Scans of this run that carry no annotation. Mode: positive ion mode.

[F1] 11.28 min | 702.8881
MAJOR (above 20% of base peak): 226.952,362.924 | MINOR (below 20%): 430.907,227.949,294.935,295.940,699.546,388.888,501.451,158.962

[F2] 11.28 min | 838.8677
MAJOR (above 20% of base peak): 226.950,430.912,362.926,566.872 | MINOR (below 20%): 294.928,181.083,498.900,436.901,158.963,371.163

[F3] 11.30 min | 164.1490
MAJOR (above 20% of base peak): 135.103,134.094,149.119,148.110,120.080,136.109 | MINOR (below 20%): 121.087,93.069,107.077,122.095

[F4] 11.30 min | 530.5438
MAJOR (above 20% of base peak): 226.952,158.963,465.226,395.180,359.179,129.987,527.307,202.986,228.963,392.199

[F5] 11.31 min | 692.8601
MAJOR (above 20% of base peak): 226.949,216.924,352.896,200.950,362.937,353.919,336.921 | MINOR (below 20%): 294.937,420.890,303.287

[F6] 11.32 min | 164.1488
MAJOR (above 20% of base peak): 135.104,134.095,149.120 | MINOR (below 20%): 148.112,120.080,136.106,150.121,121.086,119.073,52.950

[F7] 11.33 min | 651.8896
MAJOR (above 20% of base peak): 226.951,158.963,243.939,649.481,352.897,311.922,294.935,225.911,294.978 | MINOR (below 20%): 246.013

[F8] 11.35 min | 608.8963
MAJOR (above 20% of base peak): 200.952,226.951,265.961 | MINOR (below 20%): 216.926,606.391,201.959,202.949,298.921,510.519,336.917

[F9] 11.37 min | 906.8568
MAJOR (above 20% of base peak): 430.913,226.949,498.899,362.923,294.940,634.870,658.517 | MINOR (below 20%): 431.917,464.871,660.499

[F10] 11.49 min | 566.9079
MAJOR (above 20% of base peak): 226.948,158.962 | MINOR (below 20%): 294.935,228.958,565.389,298.913,159.969,297.130,159.021,159.806

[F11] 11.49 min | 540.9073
MAJOR (above 20% of base peak): 200.948,502.478,169.172 | MINOR (below 20%): 158.973,369.215,353.231,263.127,298.920,539.276,129.984

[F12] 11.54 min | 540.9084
MAJOR (above 20% of base peak): 200.953 | MINOR (below 20%): 226.950,129.991,268.948,132.989,358.210,175.117,515.180,477.282,158.970

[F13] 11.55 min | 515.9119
MAJOR (above 20% of base peak): 226.952,200.954,158.963,242.932,243.943,311.019,157.117 | MINOR (below 20%): 514.219,211.091,244.921

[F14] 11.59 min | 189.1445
MAJOR (above 20% of base peak): 149.118,134.095,148.110,135.100,147.089,173.115 | MINOR (below 20%): 150.126,159.087,162.127,175.098

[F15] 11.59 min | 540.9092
MAJOR (above 20% of base peak): 200.951,135.003 | MINOR (below 20%): 197.979,305.183,129.985,457.238,174.929,277.957,192.032,407.292

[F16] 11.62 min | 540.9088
MAJOR (above 20% of base peak): 200.954,135.004,224.937,136.002 | MINOR (below 20%): 226.944,267.060,353.197,265.952,158.959,222.909

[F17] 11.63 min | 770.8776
MAJOR (above 20% of base peak): 362.923,226.951,430.911,294.938 | MINOR (below 20%): 370.899,268.976,312.939,422.905,363.929,572.855

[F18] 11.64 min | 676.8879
MAJOR (above 20% of base peak): 404.915,200.949,336.924,226.954,404.793,592.832,158.961 | MINOR (below 20%): 268.933,474.917,462.885

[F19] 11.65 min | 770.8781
MAJOR (above 20% of base peak): 226.952,362.929,294.940,430.913 | MINOR (below 20%): 158.963,498.892,566.879,499.146,216.930,262.813

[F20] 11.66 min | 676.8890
MAJOR (above 20% of base peak): 200.951,226.951,268.945,336.928 | MINOR (below 20%): 270.974,310.929,166.122,159.965,362.922,378.918

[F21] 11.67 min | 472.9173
MAJOR (above 20% of base peak): 200.952 | MINOR (below 20%): 135.004,466.884,197.974,471.331,158.967,333.194,471.344,269.031,221.972

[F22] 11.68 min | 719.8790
MAJOR (above 20% of base peak): 226.952,200.953,243.944 | MINOR (below 20%): 242.941,294.941,362.929,175.957,174.951,135.004,252.875

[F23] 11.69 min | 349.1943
MAJOR (above 20% of base peak): 123.084,347.175,158.968,347.301,232.067,295.174,206.152

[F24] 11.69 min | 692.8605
MAJOR (above 20% of base peak): 226.950,216.922,336.928,200.954,294.939,352.898,270.985,353.907,268.944,614.858

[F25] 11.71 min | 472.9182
MAJOR (above 20% of base peak): 200.952,471.323,470.245,158.953 | MINOR (below 20%): 268.953,197.077,320.854,338.959,277.171,151.140

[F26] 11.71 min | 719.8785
MAJOR (above 20% of base peak): 226.950,158.963,243.940,242.937,362.932,447.903 | MINOR (below 20%): 380.935,540.909,174.953,309.982

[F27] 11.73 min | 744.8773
MAJOR (above 20% of base peak): 200.950,336.924,404.917,226.948,270.979,269.940,265.980,201.962,645.810,268.944

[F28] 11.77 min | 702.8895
MAJOR (above 20% of base peak): 226.952,362.923,158.963,294.942,363.927 | MINOR (below 20%): 430.916,152.985,427.855,200.953,193.120

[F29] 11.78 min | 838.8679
MAJOR (above 20% of base peak): 226.952,362.925,430.914 | MINOR (below 20%): 158.961,420.879,294.935,498.898,634.872,244.937,173.072

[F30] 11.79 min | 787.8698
MAJOR (above 20% of base peak): 226.950,378.905,294.943,446.914,447.896,243.940,158.961,295.940,472.928,380.946

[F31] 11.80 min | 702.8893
MAJOR (above 20% of base peak): 226.952,158.962,362.925 | MINOR (below 20%): 430.906,294.935,307.949,567.807,343.119,438.909,686.355

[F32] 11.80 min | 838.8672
MAJOR (above 20% of base peak): 430.911,362.928,226.953,566.880,498.896 | MINOR (below 20%): 294.940,431.913,709.398,452.272,174.080

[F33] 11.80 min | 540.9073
MAJOR (above 20% of base peak): 200.952 | MINOR (below 20%): 135.003,158.965,129.987,132.979,203.074,375.323,237.102,277.104,277.177

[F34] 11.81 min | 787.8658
MAJOR (above 20% of base peak): 226.950,362.925,447.895,243.942,294.936 | MINOR (below 20%): 107.964,159.973,158.968,379.934,201.051

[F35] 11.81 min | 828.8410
MAJOR (above 20% of base peak): 226.950,422.887,227.958,216.923,352.894,294.934,608.874,362.924,353.919 | MINOR (below 20%): 540.899

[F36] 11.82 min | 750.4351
MAJOR (above 20% of base peak): 709.382,711.374,710.388,712.380 | MINOR (below 20%): 226.952,412.858,420.897,232.896,362.919,707.409

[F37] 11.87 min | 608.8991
MAJOR (above 20% of base peak): 200.953,336.929 | MINOR (below 20%): 226.951,135.002,321.191,469.341,270.988,363.183,415.033,356.084

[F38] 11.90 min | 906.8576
MAJOR (above 20% of base peak): 430.914,498.902,226.951,362.923,566.889,431.916,699.496,404.913,445.129,465.245

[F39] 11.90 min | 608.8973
MAJOR (above 20% of base peak): 200.951,310.930 | MINOR (below 20%): 226.951,158.964,336.925,476.990,392.119,453.146,293.138,362.921

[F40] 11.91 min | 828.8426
MAJOR (above 20% of base peak): 226.949,430.910,488.872,420.879,498.896,642.845,399.909,580.465,826.763 | MINOR (below 20%): 135.001

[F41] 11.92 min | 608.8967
MAJOR (above 20% of base peak): 200.948,226.949 | MINOR (below 20%): 285.011,447.909,211.090,239.083,336.715,543.868,134.998,188.923

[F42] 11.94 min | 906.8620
MAJOR (above 20% of base peak): 430.909,226.949,362.921,498.896,634.866,243.941,158.958,294.936 | MINOR (below 20%): 566.891,566.873

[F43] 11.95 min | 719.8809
MAJOR (above 20% of base peak): 226.949,447.903,294.940,200.952,158.965 | MINOR (below 20%): 243.947,362.919,404.927,336.922,400.872

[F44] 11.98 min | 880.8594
MAJOR (above 20% of base peak): 217.105,226.953,608.880,218.103 | MINOR (below 20%): 226.896,217.147,566.891,542.941,547.849,430.923

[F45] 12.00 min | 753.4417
MAJOR (above 20% of base peak): 685.438,686.431,711.377,710.387,709.382,687.444,712.384 | MINOR (below 20%): 226.953,158.962,294.943

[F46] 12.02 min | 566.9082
MAJOR (above 20% of base peak): 226.951,158.964 | MINOR (below 20%): 227.954,90.974,176.980,294.947,160.965,493.363,292.961,302.113

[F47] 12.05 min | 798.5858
MAJOR (above 20% of base peak): 136.110 | MINOR (below 20%): 226.946,137.115,685.420,265.957,336.934,420.887,462.869,198.965,363.931

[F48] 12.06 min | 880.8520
MAJOR (above 20% of base peak): 217.127,336.958 | MINOR (below 20%): 404.950,294.970,540.941,676.932,218.136,226.976,469.975,364.975

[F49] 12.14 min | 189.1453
MAJOR (above 20% of base peak): 149.119,134.096,160.111,150.117,174.128 | MINOR (below 20%): 174.113,124.960,146.106,135.100,148.113

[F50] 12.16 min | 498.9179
MAJOR (above 20% of base peak): 158.962,226.950 | MINOR (below 20%): 160.973,230.193,497.334,109.941,333.104,279.184,298.883,159.965

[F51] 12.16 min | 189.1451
MAJOR (above 20% of base peak): 134.094,149.116,135.099,146.086 | MINOR (below 20%): 174.120,145.086,150.122,163.118,160.113,92.059

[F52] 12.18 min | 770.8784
MAJOR (above 20% of base peak): 226.948,430.908,294.939,362.925 | MINOR (below 20%): 158.965,498.898,362.885,190.053,295.938,227.952

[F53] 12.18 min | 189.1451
MAJOR (above 20% of base peak): 149.118,134.095,159.101,135.100 | MINOR (below 20%): 149.146,174.116,176.094,150.130,189.149,144.086

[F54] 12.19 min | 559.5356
MAJOR (above 20% of base peak): 226.950,200.952,158.965,216.922,360.285,294.930,357.137,545.893,289.162,399.858

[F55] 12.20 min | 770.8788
MAJOR (above 20% of base peak): 226.951,362.927,430.916,158.965,294.938 | MINOR (below 20%): 159.971,150.134,297.014,431.920,151.130

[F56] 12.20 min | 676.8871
MAJOR (above 20% of base peak): 336.927,404.918,226.952,472.907,200.952,270.985,540.882,498.935,129.999,430.907

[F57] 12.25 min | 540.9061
MAJOR (above 20% of base peak): 200.951,226.956 | MINOR (below 20%): 134.999,158.965,498.349,129.985,203.060,179.184,399.226,252.960

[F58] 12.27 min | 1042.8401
MAJOR (above 20% of base peak): 226.950,634.876,362.924,566.897,498.914,430.912,702.862,499.921,294.941 | MINOR (below 20%): 770.852

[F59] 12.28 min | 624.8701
MAJOR (above 20% of base peak): 226.952,216.922,200.957,336.939 | MINOR (below 20%): 216.953,542.330,174.109,217.919,139.008,622.039

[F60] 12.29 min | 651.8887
MAJOR (above 20% of base peak): 226.949,362.928,270.973,329.242 | MINOR (below 20%): 132.988,243.940,265.151,437.180,389.155,461.169

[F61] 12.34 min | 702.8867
MAJOR (above 20% of base peak): 226.952,362.925,294.939 | MINOR (below 20%): 158.963,430.920,488.891,216.918,633.436,498.906,226.984

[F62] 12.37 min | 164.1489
MAJOR (above 20% of base peak): 135.104,134.096,149.119,120.078,121.087 | MINOR (below 20%): 148.112,136.106,106.063,133.085,118.060

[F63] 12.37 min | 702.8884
MAJOR (above 20% of base peak): 226.952,362.926,294.941 | MINOR (below 20%): 158.964,243.938,685.434,430.915,570.868,498.896,468.883

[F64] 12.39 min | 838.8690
MAJOR (above 20% of base peak): 430.959,362.966,226.975,158.979,498.944 | MINOR (below 20%): 294.967,566.947,431.947,363.958,500.952

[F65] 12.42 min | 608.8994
MAJOR (above 20% of base peak): 200.973,226.974,336.964 | MINOR (below 20%): 271.010,129.997,268.969,158.981,362.953,393.335,379.958

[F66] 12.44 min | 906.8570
MAJOR (above 20% of base peak): 226.952,430.914,294.939,362.926,158.963,498.903,566.885,634.875,702.857,227.956

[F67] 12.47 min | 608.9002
MAJOR (above 20% of base peak): 200.952 | MINOR (below 20%): 336.931,226.956,362.924,361.242,606.394,264.934,378.910,265.962,239.964

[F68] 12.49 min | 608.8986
MAJOR (above 20% of base peak): 200.953 | MINOR (below 20%): 336.928,201.961,226.956,307.136,294.939,150.130,268.975,445.269,158.964

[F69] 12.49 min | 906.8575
MAJOR (above 20% of base peak): 226.951,430.914,566.886,634.871,498.899,702.864,294.941,362.920,158.963,431.910

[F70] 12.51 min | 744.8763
MAJOR (above 20% of base peak): 472.898,404.908,336.927,608.873,158.963,337.929,540.879,226.951,270.992,401.940

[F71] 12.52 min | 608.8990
MAJOR (above 20% of base peak): 200.952,336.926,226.951 | MINOR (below 20%): 266.965,270.983,197.978,147.059,129.987,158.961,243.926

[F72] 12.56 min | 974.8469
MAJOR (above 20% of base peak): 430.912,226.950,498.893,634.881,362.919,566.892,294.929,362.955 | MINOR (below 20%): 634.937,706.492

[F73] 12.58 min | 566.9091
MAJOR (above 20% of base peak): 226.951,158.964 | MINOR (below 20%): 294.936,227.956,509.273,156.947,116.990,331.870,152.041,90.974

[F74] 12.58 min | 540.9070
MAJOR (above 20% of base peak): 200.953 | MINOR (below 20%): 132.995,270.974,499.329,269.071,202.990,282.317,197.082,158.963,242.949

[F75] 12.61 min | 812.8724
MAJOR (above 20% of base peak): 150.128,226.952,540.890,472.901,151.132,404.912,608.885,498.903,179.916,362.931

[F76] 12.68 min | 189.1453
MAJOR (above 20% of base peak): 134.098,149.121,148.108 | MINOR (below 20%): 135.100,161.118,174.129,118.062,106.902,120.081,150.122

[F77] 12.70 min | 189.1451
MAJOR (above 20% of base peak): 134.097,149.122 | MINOR (below 20%): 148.111,158.101,173.116,162.123,174.126,159.091,103.056,136.107

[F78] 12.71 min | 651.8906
MAJOR (above 20% of base peak): 226.952,158.964,243.941,175.958,135.046 | MINOR (below 20%): 320.962,211.100,107.965,394.933,137.124

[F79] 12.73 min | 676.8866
MAJOR (above 20% of base peak): 200.952,226.951,404.910,270.980,336.922 | MINOR (below 20%): 268.942,90.975,265.960,266.981,268.919

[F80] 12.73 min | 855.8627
MAJOR (above 20% of base peak): 226.949,447.900,362.929,430.914,853.151,135.001,242.948 | MINOR (below 20%): 635.365,379.906,478.966

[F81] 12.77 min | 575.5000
MAJOR (above 20% of base peak): 158.964,107.965,216.929,150.118,289.127,228.956,407.220,443.308,252.968,365.143

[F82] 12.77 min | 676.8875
MAJOR (above 20% of base peak): 336.927,404.909,200.950,472.901,226.950,270.980,540.888,363.927 | MINOR (below 20%): 265.970,457.528

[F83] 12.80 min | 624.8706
MAJOR (above 20% of base peak): 226.949,216.917,200.954,158.960,353.168,217.924,533.341,150.122,162.938 | MINOR (below 20%): 142.960

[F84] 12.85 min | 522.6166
MAJOR (above 20% of base peak): 302.894,520.486,190.914,226.955,158.963,200.953,217.920,389.207,317.066,385.185

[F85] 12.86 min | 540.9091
MAJOR (above 20% of base peak): 200.954,538.592,90.981,267.127 | MINOR (below 20%): 226.952,129.984,520.601,539.265,158.967,132.989

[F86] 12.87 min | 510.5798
MAJOR (above 20% of base peak): 282.317,373.227,508.328,508.292,255.294,135.002,309.147,508.560,129.995,283.319

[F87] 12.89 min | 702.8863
MAJOR (above 20% of base peak): 226.952,362.924 | MINOR (below 20%): 294.940,430.912,158.965,228.956,295.944,498.897,699.628,227.953

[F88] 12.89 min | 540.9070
MAJOR (above 20% of base peak): 200.952,538.595,226.954,135.004,270.975 | MINOR (below 20%): 107.009,201.956,162.047,538.857,269.973

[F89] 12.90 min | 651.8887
MAJOR (above 20% of base peak): 226.951,150.129,158.962 | MINOR (below 20%): 379.920,243.944,311.935,215.132,218.911,460.979,584.370

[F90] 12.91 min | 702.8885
MAJOR (above 20% of base peak): 226.951 | MINOR (below 20%): 362.924,430.920,294.940,158.962,228.958,150.133,585.572,227.952,287.962

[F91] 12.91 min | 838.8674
MAJOR (above 20% of base peak): 226.953,430.916,362.927,498.902,158.964 | MINOR (below 20%): 294.942,228.961,566.892,404.954,684.267

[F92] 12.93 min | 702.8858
MAJOR (above 20% of base peak): 226.951,362.926 | MINOR (below 20%): 430.919,294.935,498.930,227.953,218.913,345.027,323.046,498.889

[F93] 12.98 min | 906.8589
MAJOR (above 20% of base peak): 430.913,362.922,226.949,498.899,566.893,294.936 | MINOR (below 20%): 702.857,634.874,242.926,243.951

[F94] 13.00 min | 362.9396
MAJOR (above 20% of base peak): 158.964,242.055,226.954,230.060,90.974,232.058 | MINOR (below 20%): 179.142,179.160,133.052,269.305

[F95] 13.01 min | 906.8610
MAJOR (above 20% of base peak): 226.950,430.911,498.898,362.928,566.886,294.944,158.960,777.864 | MINOR (below 20%): 634.870,227.954

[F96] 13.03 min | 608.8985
MAJOR (above 20% of base peak): 200.953,226.954 | MINOR (below 20%): 135.003,268.962,270.974,158.968,202.950,227.957,172.114,150.121

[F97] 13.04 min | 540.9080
MAJOR (above 20% of base peak): 200.952 | MINOR (below 20%): 270.974,158.965,283.331,201.955,226.955,251.125,216.925,269.992,202.950

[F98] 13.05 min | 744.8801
MAJOR (above 20% of base peak): 472.902,336.926,404.915,226.954,540.890,473.921,362.933,430.933 | MINOR (below 20%): 469.960,490.884

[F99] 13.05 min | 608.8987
MAJOR (above 20% of base peak): 200.953,158.964,226.952,201.954 | MINOR (below 20%): 336.927,410.149,268.952,235.124,202.958,317.222

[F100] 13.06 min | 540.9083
MAJOR (above 20% of base peak): 200.952,158.963,226.947,538.588 | MINOR (below 20%): 336.923,538.625,375.247,135.004,457.251,197.979

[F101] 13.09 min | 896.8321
MAJOR (above 20% of base peak): 226.951,362.929,420.885,430.912,158.964,556.862,200.954,498.911,352.894,472.907

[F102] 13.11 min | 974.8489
MAJOR (above 20% of base peak): 430.915,226.951,566.888,498.899,634.881,362.921,702.857,158.962 | MINOR (below 20%): 200.953,567.892

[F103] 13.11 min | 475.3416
MAJOR (above 20% of base peak): 200.953,361.254,158.966,174.951,271.184,351.087,135.004,328.070,202.083,216.760

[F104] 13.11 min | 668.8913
MAJOR (above 20% of base peak): 226.953,430.914,362.923,498.897,566.892,227.954,336.926,394.889,472.907,326.902

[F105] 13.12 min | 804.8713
MAJOR (above 20% of base peak): 226.951,430.921,362.929,498.901,294.938,702.868 | MINOR (below 20%): 159.975,566.890,634.880,771.830

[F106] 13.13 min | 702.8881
MAJOR (above 20% of base peak): 226.952,362.927 | MINOR (below 20%): 158.963,430.912,294.939,363.929,227.955,228.954,431.918,378.904

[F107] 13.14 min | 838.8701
MAJOR (above 20% of base peak): 430.915,362.929,226.953,498.905,566.899 | MINOR (below 20%): 158.965,431.915,294.939,363.929,432.921

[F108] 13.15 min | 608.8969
MAJOR (above 20% of base peak): 200.952,226.951 | MINOR (below 20%): 336.927,158.963,310.933,242.945,201.953,272.021,134.993,238.101

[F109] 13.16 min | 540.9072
MAJOR (above 20% of base peak): 200.952 | MINOR (below 20%): 158.965,226.951,310.930,378.917,242.945,195.106,340.912,427.742,201.957

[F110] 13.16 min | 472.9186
MAJOR (above 20% of base peak): 200.951,158.964 | MINOR (below 20%): 318.802,268.096,249.187,226.946,268.961,224.104,343.087,196.948

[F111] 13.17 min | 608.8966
MAJOR (above 20% of base peak): 200.954,336.927 | MINOR (below 20%): 158.960,201.959,226.949,351.152,268.974,423.304,106.951,202.953

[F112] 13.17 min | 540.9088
MAJOR (above 20% of base peak): 200.953,226.953 | MINOR (below 20%): 158.966,242.941,336.933,201.954,238.906,372.896,295.106,268.954

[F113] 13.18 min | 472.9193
MAJOR (above 20% of base peak): 200.955,226.949,132.970,242.891,159.968,253.982,268.876 | MINOR (below 20%): 158.965,199.096,296.815

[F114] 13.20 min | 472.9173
MAJOR (above 20% of base peak): 200.953,158.960,223.136,231.008,267.057,204.982,471.264,268.943,184.904,440.416

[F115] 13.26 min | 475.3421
MAJOR (above 20% of base peak): 135.002,210.905,256.898,394.023,421.867,329.987,247.176,320.869,278.907,275.160

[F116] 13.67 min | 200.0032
MAJOR (above 20% of base peak): 176.981,158.972,140.959,157.960,138.958,120.949,156.967,139.951,122.950,168.963

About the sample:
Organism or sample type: Acropora yongei
Acquired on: maXis
Preparation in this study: Coral tissue extracted in 70% methanol, amitriptyline standard added, methanol blanks on 96-well plates; UPLC C18 with maXis Q-TOF, positive ESI, data-dependent MS/MS.
Material: coral tissue extract
Extract: 70% methanol
Method: C18 UPLC, positive ESI, maXis Q-TOF
Dataset: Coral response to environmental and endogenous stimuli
